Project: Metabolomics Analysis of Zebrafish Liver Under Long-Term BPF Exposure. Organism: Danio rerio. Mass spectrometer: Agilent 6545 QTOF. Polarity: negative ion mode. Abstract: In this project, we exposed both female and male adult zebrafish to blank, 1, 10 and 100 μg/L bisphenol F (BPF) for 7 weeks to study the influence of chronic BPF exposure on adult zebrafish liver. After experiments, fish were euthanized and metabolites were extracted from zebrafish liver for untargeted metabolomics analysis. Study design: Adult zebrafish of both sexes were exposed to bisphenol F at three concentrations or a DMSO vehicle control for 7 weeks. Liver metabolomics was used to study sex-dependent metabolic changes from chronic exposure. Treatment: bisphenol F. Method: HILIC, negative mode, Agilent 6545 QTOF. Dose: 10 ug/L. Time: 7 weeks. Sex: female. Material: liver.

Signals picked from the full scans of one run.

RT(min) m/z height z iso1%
3.07 92.0 6.5e2 - -
3.08 166.1 2.8e3 1 10
3.10 103.0 1.3e3 - -
3.12 75.0 6.8e2 - -
3.13 197.0 6.0e2 - -
3.15 243.1 5.0e2 - -
3.17 95.0 1.2e4 - -
3.17 111.0 2.2e3 - -
3.18 89.0 2.1e4 - -
3.18 219.1 8.4e2 - -
3.18 157.1 5.6e2 - -
3.22 437.2 5.0e2 - -
3.23 90.0 6.5e2 - -
3.27 218.1 8.2e3 - -
3.27 101.0 4.8e2 - -
3.28 392.1 9.1e2 - -
3.30 375.1 1.2e3 - -
3.32 171.0 7.1e2 - -
3.35 143.1 6.1e2 - -
3.37 145.0 1.2e3 - -
3.37 87.0 5.8e2 - -
3.38 177.0 1.4e3 - -
3.38 160.1 1.3e3 - -
3.38 135.0 1.2e3 - -
3.38 127.0 6.7e2 - -
3.40 169.0 5.1e3 - -
3.40 73.0 7.0e2 - -
3.53 157.1 6.2e2 - -
3.60 152.0 3.4e4 1 4
3.63 326.0 1.1e3 - -
3.65 154.0 1.3e3 - -
3.78 344.0 2.0e3 - -
3.81 113.0 1.1e3 - -
3.81 254.0 9.1e2 - -
3.81 229.0 8.7e2 - -
3.81 111.0 8.4e2 - -
3.83 227.0 2.2e3 - -
3.83 149.0 1.3e3 - -
3.83 147.0 6.2e2 - -
3.83 85.0 5.5e2 - -
3.83 347.0 5.0e2 - -
3.85 365.0 5.7e2 - -
3.86 129.0 2.6e3 - -
3.86 99.0 2.0e3 - -
3.86 173.0 1.9e3 - -
3.88 191.0 1.7e3 - -
3.88 190.0 5.7e2 - -
3.90 164.1 2.4e3 1 15
3.93 317.0 1.0e3 - -
4.01 169.1 1.3e3 - -
4.05 178.1 1.4e4 1 6
4.05 116.1 5.6e3 1 6
4.05 162.1 1.9e3 - -
4.10 384.2 1.3e3 - -
4.13 136.0 5.4e2 - -
4.14 267.1 1.5e4 1 10
4.14 135.0 1.1e4 1 5
4.14 130.1 1.0e4 1 6
4.16 158.1 1.0e3 - -
4.16 202.1 7.5e2 - -
4.16 204.1 4.9e2 - -
4.18 160.1 1.0e3 - -
4.18 264.1 5.0e2 - -
4.19 393.1 8.6e2 - -
4.19 144.1 4.8e2 - -
4.21 126.0 1.3e3 - -
4.28 320.1 1.6e3 - -
4.28 446.1 9.5e2 - -
4.29 537.7 7.5e2 - -
4.34 524.7 6.0e2 - -
4.36 317.0 2.9e3 1 10
4.36 513.7 5.9e2 - -
4.38 346.1 6.1e2 - -
4.41 315.0 6.1e2 - -
4.43 299.0 4.1e3 1 13
4.44 376.9 6.4e2 - -
4.48 343.1 1.9e3 1 25
4.48 277.0 1.0e3 - -
4.49 91.0 2.2e3 - -
4.53 125.0 1.1e5 1 0
4.53 128.0 1.3e4 1 6
4.53 315.0 5.2e3 1 10
4.53 126.0 2.1e3 - -
4.53 80.0 1.9e3 - -
4.53 196.1 4.9e2 - -
4.54 144.0 1.1e3 - -
4.56 146.0 2.3e3 - -
4.56 138.0 6.3e2 - -
4.58 189.0 1.3e4 1 7
4.58 179.1 4.7e3 - -
4.58 150.0 8.2e2 - -
4.59 148.0 1.5e3 - -
4.59 187.1 1.1e3 - -
4.59 151.0 7.8e2 - -
4.61 173.0 1.2e3 - -
4.63 203.1 1.6e3 - -
4.64 330.9 4.6e2 - -
4.66 270.9 4.2e3 1 9
4.66 140.9 1.7e3 - -
4.68 80.9 1.1e4 - -
